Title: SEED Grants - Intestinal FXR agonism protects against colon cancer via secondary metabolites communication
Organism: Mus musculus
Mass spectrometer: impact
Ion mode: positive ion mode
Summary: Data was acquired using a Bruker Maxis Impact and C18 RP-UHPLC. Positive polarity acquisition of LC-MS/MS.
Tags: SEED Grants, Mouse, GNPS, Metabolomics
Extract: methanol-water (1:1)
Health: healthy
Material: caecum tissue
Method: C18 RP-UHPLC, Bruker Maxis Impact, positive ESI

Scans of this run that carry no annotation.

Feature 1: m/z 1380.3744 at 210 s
peak_mz = { 714.1498, 1380.3719, 876.1991, 552.0929, 715.1555, 877.2036, 1038.2498, 1200.2980, 1039.2745, 716.1561, 1040.2499, 553.0995, 1201.3037, 1202.3088, 878.2057, 390.0437, 556.1470, 696.1415, 1362.3796, 138.0584, 1003.2463, 442.1949 };
RelativeIntensity = { 1.000, 0.741, 0.664, 0.456, 0.426, 0.344, 0.310, 0.207, 0.167, 0.138, 0.136, 0.121, 0.121, 0.113, 0.109, 0.093, 0.089, 0.076, 0.073, 0.068, 0.063, 0.057 };

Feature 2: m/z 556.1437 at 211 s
peak_mz = { 392.0749, 348.0871, 556.1437, 393.0811, 374.0660, 349.0881, 375.0693, 136.0736, 350.0921, 394.0771, 390.0397, 517.3647, 553.2838, 243.1355 };
RelativeIntensity = { 1.000, 0.622, 0.306, 0.234, 0.201, 0.093, 0.041, 0.036, 0.035, 0.025, 0.023, 0.023, 0.021, 0.021 };

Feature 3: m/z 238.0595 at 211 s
peak_mz = { 121.0867, 146.0280, 220.0738, 217.0883, 145.0862, 165.0675, 149.0111, 205.0518, 132.0544, 105.0277, 230.0766, 203.0828, 232.0961, 151.0976, 151.1248, 142.0631, 152.0458, 79.0565, 157.0068, 210.0434, 104.0552, 124.0735 };
RelativeIntensity = { 1.000, 0.947, 0.939, 0.924, 0.917, 0.871, 0.864, 0.864, 0.803, 0.795, 0.795, 0.788, 0.788, 0.758, 0.735, 0.682, 0.682, 0.667, 0.659, 0.659, 0.629, 0.621 };

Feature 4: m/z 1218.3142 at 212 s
peak_mz = { 714.1476, 552.0968, 1218.3149, 876.2015, 715.1524, 1038.2512, 877.2039, 553.0953, 390.0402, 716.1482, 1039.2534, 878.2008, 554.0998, 1200.3020, 1201.3108, 534.0833, 697.1268, 1040.2511, 696.1400, 570.1065, 1202.3164, 408.0498 };
RelativeIntensity = { 1.000, 0.700, 0.616, 0.502, 0.372, 0.242, 0.191, 0.190, 0.137, 0.131, 0.089, 0.079, 0.075, 0.071, 0.061, 0.052, 0.035, 0.034, 0.033, 0.032, 0.028, 0.027 };

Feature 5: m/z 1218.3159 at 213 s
peak_mz = { 714.1464, 552.0982, 876.2028, 1218.3201, 715.1513, 1038.2570, 877.2023, 553.0927, 716.1570, 390.0381, 1039.2743, 696.1406, 1200.3270, 391.0457, 554.0959, 878.2062, 1201.3466, 534.0858, 1202.3264, 570.0837, 353.1414, 1002.2421 };
RelativeIntensity = { 1.000, 0.632, 0.461, 0.398, 0.322, 0.271, 0.239, 0.196, 0.180, 0.114, 0.101, 0.074, 0.073, 0.071, 0.056, 0.052, 0.052, 0.051, 0.050, 0.045, 0.044, 0.042 };

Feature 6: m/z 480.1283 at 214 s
peak_mz = { 480.1277, 348.0862, 390.0976, 349.0919, 391.0992, 420.1035, 257.1268, 136.0765, 360.0957, 120.0824, 244.1213, 229.1268, 159.0906, 291.1777, 347.0837, 112.1084, 359.1571, 212.1480, 392.0980, 177.1321, 283.0788, 221.0950 };
RelativeIntensity = { 1.000, 0.238, 0.168, 0.079, 0.059, 0.023, 0.014, 0.014, 0.013, 0.013, 0.013, 0.011, 0.010, 0.010, 0.009, 0.009, 0.009, 0.008, 0.008, 0.008, 0.008, 0.008 };

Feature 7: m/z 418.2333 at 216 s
peak_mz = { 294.1550, 193.0970, 249.1583, 293.1467, 295.1605, 205.0953, 247.1442, 418.2350, 276.1449, 180.1027, 194.0984, 166.0844, 390.0397, 250.1641, 233.0897, 207.1193, 374.0695, 292.1382, 148.0776, 248.1487, 375.0657, 120.0772 };
RelativeIntensity = { 1.000, 0.460, 0.357, 0.222, 0.167, 0.144, 0.111, 0.100, 0.089, 0.089, 0.076, 0.071, 0.063, 0.059, 0.059, 0.057, 0.054, 0.043, 0.040, 0.040, 0.037, 0.033 };

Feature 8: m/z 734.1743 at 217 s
peak_mz = { 390.0420, 408.0534, 734.1733, 391.0453, 534.0847, 552.0946, 348.0862, 374.0655, 409.0557, 392.0426, 553.0977, 535.0882, 349.0886, 375.0712, 474.0654 };
RelativeIntensity = { 1.000, 0.362, 0.362, 0.236, 0.203, 0.177, 0.165, 0.134, 0.096, 0.060, 0.060, 0.056, 0.034, 0.026, 0.021 };

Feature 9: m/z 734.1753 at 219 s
peak_mz = { 390.0431, 408.0524, 734.1716, 348.0866, 552.0936, 374.0645, 391.0435, 409.0536, 534.0840, 375.0681, 410.0535, 392.0404, 553.0970, 129.1041, 349.0897, 116.0715, 480.2154, 86.0993, 348.1344, 535.0893, 714.1510, 622.0220 };
RelativeIntensity = { 1.000, 0.661, 0.438, 0.335, 0.316, 0.272, 0.255, 0.222, 0.142, 0.082, 0.080, 0.069, 0.059, 0.045, 0.045, 0.036, 0.035, 0.034, 0.033, 0.032, 0.032, 0.029 };

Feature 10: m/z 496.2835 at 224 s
peak_mz = { 494.1451, 347.0781, 316.1586, 111.0490, 187.1469, 209.1298, 229.1011, 129.1034, 215.1376, 176.0491, 435.2699, 180.1105, 461.1216, 449.2161, 284.0829, 175.1232, 348.0826, 480.2951, 110.0755, 195.1070, 263.0800, 254.1099 };
RelativeIntensity = { 1.000, 0.189, 0.155, 0.125, 0.123, 0.123, 0.108, 0.107, 0.104, 0.102, 0.097, 0.087, 0.085, 0.084, 0.083, 0.083, 0.081, 0.080, 0.076, 0.074, 0.073, 0.071 };

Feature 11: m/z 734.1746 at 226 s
peak_mz = { 390.0430, 552.0972, 391.0470, 734.1700, 732.1606, 408.0548, 553.1007, 374.0678, 534.0859, 348.0818, 714.1556, 554.0995, 409.0641, 392.0476, 622.0332, 120.0648, 715.1545, 159.0951, 375.0709, 303.1624, 391.0981, 187.0701 };
RelativeIntensity = { 1.000, 0.591, 0.326, 0.319, 0.272, 0.268, 0.173, 0.152, 0.117, 0.078, 0.073, 0.064, 0.044, 0.041, 0.039, 0.038, 0.033, 0.028, 0.028, 0.028, 0.027, 0.026 };

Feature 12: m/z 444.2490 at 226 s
peak_mz = { 206.1175, 444.2501, 319.1628, 275.1749, 318.1539, 180.1016, 204.1036, 207.1203, 145.0267, 126.0932, 320.1715, 441.2432, 205.1103, 175.0762, 211.1498, 400.2604, 152.0690, 146.0930, 177.0530, 181.0500, 215.1415, 120.0794 };
RelativeIntensity = { 1.000, 0.862, 0.474, 0.339, 0.252, 0.208, 0.184, 0.151, 0.130, 0.109, 0.099, 0.099, 0.096, 0.093, 0.091, 0.083, 0.080, 0.071, 0.064, 0.062, 0.060, 0.059 };

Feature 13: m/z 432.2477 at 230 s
peak_mz = { 308.1727, 193.0954, 263.1758, 309.1759, 205.0983, 194.0988, 432.2480, 166.0889, 307.1693, 194.0775, 120.0776, 162.0890, 301.1556, 175.0852, 343.1630, 146.0974, 175.1236, 374.0731, 324.1710, 227.1822, 264.1804, 261.1626 };
RelativeIntensity = { 1.000, 0.839, 0.445, 0.308, 0.271, 0.224, 0.204, 0.192, 0.166, 0.155, 0.128, 0.122, 0.117, 0.115, 0.115, 0.114, 0.106, 0.102, 0.101, 0.093, 0.092, 0.091 };

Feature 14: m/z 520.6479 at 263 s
peak_mz = { 414.3394, 503.4151, 431.3632, 518.4246, 485.4065, 449.3719, 397.3316, 502.4355, 415.3350, 233.1260, 130.0875, 369.2349, 518.2667, 518.3450, 124.0892, 457.3196, 396.3321, 465.2330, 195.0629, 306.1168, 375.1447, 319.2442 };
RelativeIntensity = { 1.000, 0.924, 0.589, 0.531, 0.500, 0.483, 0.414, 0.414, 0.409, 0.385, 0.306, 0.292, 0.290, 0.282, 0.261, 0.258, 0.249, 0.244, 0.237, 0.237, 0.234, 0.229 };

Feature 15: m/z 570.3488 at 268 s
peak_mz = { 341.2435, 506.3343, 120.0823, 159.1149, 193.1031, 552.3214, 355.2613, 463.2398, 337.2548, 335.2372, 165.0941, 192.1030, 353.2395, 151.0093, 337.1112, 173.1306, 145.1019, 525.3444, 554.3420, 488.2668, 369.2537, 166.0820 };
RelativeIntensity = { 1.000, 0.991, 0.836, 0.836, 0.765, 0.719, 0.704, 0.669, 0.624, 0.620, 0.611, 0.602, 0.593, 0.583, 0.571, 0.562, 0.549, 0.512, 0.512, 0.494, 0.475, 0.451 };

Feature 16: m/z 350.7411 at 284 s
peak_mz = { 348.0840, 349.0870, 330.0754, 304.0934, 329.0672, 275.0696, 287.0685, 302.0812, 321.0662, 343.0593, 350.7383, 320.0604, 259.0698, 305.1035, 338.0735, 300.0775, 315.0657, 327.0714, 303.0894, 328.0791, 331.0836, 285.0553 };
RelativeIntensity = { 1.000, 0.268, 0.156, 0.135, 0.108, 0.096, 0.089, 0.071, 0.070, 0.063, 0.062, 0.054, 0.038, 0.037, 0.036, 0.036, 0.036, 0.031, 0.030, 0.029, 0.029, 0.028 };

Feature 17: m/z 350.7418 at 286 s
peak_mz = { 348.0872, 330.0708, 349.0951, 304.1041, 286.0828, 327.0800, 329.0736, 315.0690, 121.0996, 261.1302, 196.0880, 247.1203, 334.1834, 239.1399, 174.9155, 160.0824, 129.0659, 248.9797, 320.0547, 132.0415, 218.0564, 205.0929 };
RelativeIntensity = { 1.000, 0.271, 0.195, 0.131, 0.110, 0.110, 0.109, 0.100, 0.095, 0.095, 0.094, 0.088, 0.088, 0.087, 0.080, 0.079, 0.075, 0.074, 0.074, 0.069, 0.069, 0.068 };

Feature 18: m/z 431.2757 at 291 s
peak_mz = { 431.2729, 429.2609, 159.1169, 173.1289, 189.1263, 95.0858, 261.0728, 120.0902, 356.2628, 210.0852, 213.1233, 342.2617, 105.0722, 241.1548, 133.1040, 341.2480, 195.1489, 305.2038, 227.1859, 350.9217, 429.2221, 192.1004 };
RelativeIntensity = { 1.000, 0.116, 0.101, 0.089, 0.089, 0.077, 0.077, 0.077, 0.075, 0.072, 0.066, 0.061, 0.059, 0.056, 0.055, 0.054, 0.053, 0.053, 0.052, 0.051, 0.051, 0.051 };

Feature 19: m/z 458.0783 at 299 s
peak_mz = { 390.0428, 364.0575, 391.0441, 332.0702, 365.0599, 287.0687, 427.0775, 392.0442, 352.0699, 358.0718, 271.0742, 183.1021, 333.0691, 348.0779 };
RelativeIntensity = { 1.000, 0.402, 0.256, 0.145, 0.106, 0.092, 0.070, 0.050, 0.035, 0.034, 0.033, 0.023, 0.023, 0.022 };

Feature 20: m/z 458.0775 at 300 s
peak_mz = { 390.0426, 364.0573, 391.0450, 332.0665, 287.0700, 365.0602, 392.0435, 347.0778, 183.1040, 331.0608, 358.0684, 428.0875 };
RelativeIntensity = { 1.000, 0.452, 0.177, 0.128, 0.095, 0.088, 0.059, 0.033, 0.032, 0.027, 0.024, 0.021 };

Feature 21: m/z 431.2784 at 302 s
peak_mz = { 431.2729, 429.2635, 93.0701, 321.2582, 175.1139, 413.2842, 322.3123, 203.1424, 185.1329, 121.1026, 266.2065, 414.2938, 207.1412, 109.1032, 340.2728, 145.0972, 339.2840, 197.1319, 159.1126, 322.1322, 133.1066, 147.1162 };
RelativeIntensity = { 1.000, 0.274, 0.219, 0.218, 0.187, 0.153, 0.146, 0.142, 0.138, 0.136, 0.134, 0.127, 0.113, 0.110, 0.098, 0.096, 0.096, 0.096, 0.094, 0.094, 0.091, 0.089 };

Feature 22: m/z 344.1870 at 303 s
peak_mz = { 239.1470, 222.1831, 240.1429, 96.0460, 240.1931, 139.0236, 105.0323, 154.1608, 101.0419, 223.1665, 108.0849, 280.1753, 209.1351, 262.1778, 154.0323, 120.0803, 265.1995, 241.1367, 224.1673, 178.0751, 198.0618, 87.0437 };
RelativeIntensity = { 1.000, 0.199, 0.133, 0.087, 0.077, 0.076, 0.074, 0.066, 0.063, 0.063, 0.061, 0.054, 0.054, 0.054, 0.052, 0.049, 0.048, 0.047, 0.046, 0.044, 0.044, 0.043 };

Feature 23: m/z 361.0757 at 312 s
peak_mz = { 348.0860, 349.0882, 304.0956, 302.0812, 330.0759, 328.0611, 361.0743, 350.0926 };
RelativeIntensity = { 1.000, 0.206, 0.069, 0.063, 0.048, 0.047, 0.039, 0.024 };

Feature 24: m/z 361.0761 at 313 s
peak_mz = { 348.0864, 349.0893, 304.0951, 328.0603, 330.0751, 361.0757, 302.0785, 350.0931, 286.0875 };
RelativeIntensity = { 1.000, 0.199, 0.075, 0.075, 0.064, 0.048, 0.045, 0.027, 0.023 };

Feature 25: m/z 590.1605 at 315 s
peak_mz = { 590.1617, 531.1462, 358.0725, 390.0405, 532.1517, 359.0702, 533.1523, 529.1517, 588.1744, 391.0454, 409.1554, 360.0804, 472.1354, 392.0416, 473.1310, 161.0101, 531.2232, 572.1471, 410.1684, 530.1575, 161.1019, 547.0931 };
RelativeIntensity = { 1.000, 0.509, 0.489, 0.222, 0.127, 0.114, 0.059, 0.049, 0.044, 0.043, 0.040, 0.026, 0.022, 0.019, 0.019, 0.016, 0.016, 0.014, 0.014, 0.013, 0.013, 0.013 };

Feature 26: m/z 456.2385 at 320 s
peak_mz = { 183.1013, 182.0971, 184.1084, 119.0871, 173.1086, 332.0624, 213.1591, 97.0785, 134.1543, 107.0862, 278.9504, 165.0590, 149.1004, 317.0736, 248.1543, 150.0564, 207.0290, 365.3229, 145.1069, 146.0330, 151.9770, 195.0484 };
RelativeIntensity = { 1.000, 0.368, 0.317, 0.237, 0.175, 0.172, 0.154, 0.137, 0.124, 0.121, 0.113, 0.110, 0.109, 0.108, 0.106, 0.105, 0.103, 0.102, 0.101, 0.101, 0.098, 0.097 };

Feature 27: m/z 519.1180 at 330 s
peak_mz = { 519.1172, 374.0654, 348.0852, 375.0698, 144.0435, 347.0784, 349.0877, 491.1238, 376.0685, 337.2556 };
RelativeIntensity = { 1.000, 0.437, 0.107, 0.076, 0.056, 0.028, 0.021, 0.019, 0.012, 0.009 };

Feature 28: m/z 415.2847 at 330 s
peak_mz = { 415.2811, 130.0939, 147.1139, 129.1063, 204.1306, 189.1623, 145.0999, 135.1199, 199.1461, 109.1027, 413.2614, 149.0621, 159.1129, 357.2759, 175.1084, 123.1124, 163.1066, 187.1456, 299.2003, 211.2050, 119.0872, 279.0936 };
RelativeIntensity = { 1.000, 0.238, 0.207, 0.188, 0.175, 0.170, 0.167, 0.164, 0.159, 0.155, 0.142, 0.120, 0.119, 0.115, 0.108, 0.106, 0.102, 0.098, 0.097, 0.092, 0.086, 0.084 };

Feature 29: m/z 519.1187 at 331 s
peak_mz = { 519.1192, 374.0647, 348.0859, 375.0697, 144.0450, 347.0755, 349.0887, 376.0708, 517.3129, 491.1168, 449.2567, 161.1331, 431.2456, 145.0474, 468.3405, 413.2390, 227.1783, 337.2505, 149.1326, 467.2709 };
RelativeIntensity = { 1.000, 0.533, 0.143, 0.095, 0.072, 0.036, 0.036, 0.027, 0.022, 0.020, 0.018, 0.018, 0.016, 0.016, 0.014, 0.014, 0.013, 0.012, 0.011, 0.011 };

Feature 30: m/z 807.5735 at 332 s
peak_mz = { 415.2804, 416.2833, 136.0732, 129.1009, 415.2345, 141.0988, 414.2248, 257.1226, 401.1669, 298.2020, 197.1343, 110.0718, 260.1367, 249.1161, 226.1181, 137.0777, 468.2407, 180.1134, 732.5278, 280.2487, 170.0615, 217.1390 };
RelativeIntensity = { 1.000, 0.352, 0.189, 0.146, 0.117, 0.112, 0.110, 0.103, 0.101, 0.096, 0.096, 0.088, 0.088, 0.087, 0.086, 0.085, 0.082, 0.079, 0.076, 0.076, 0.075, 0.070 };
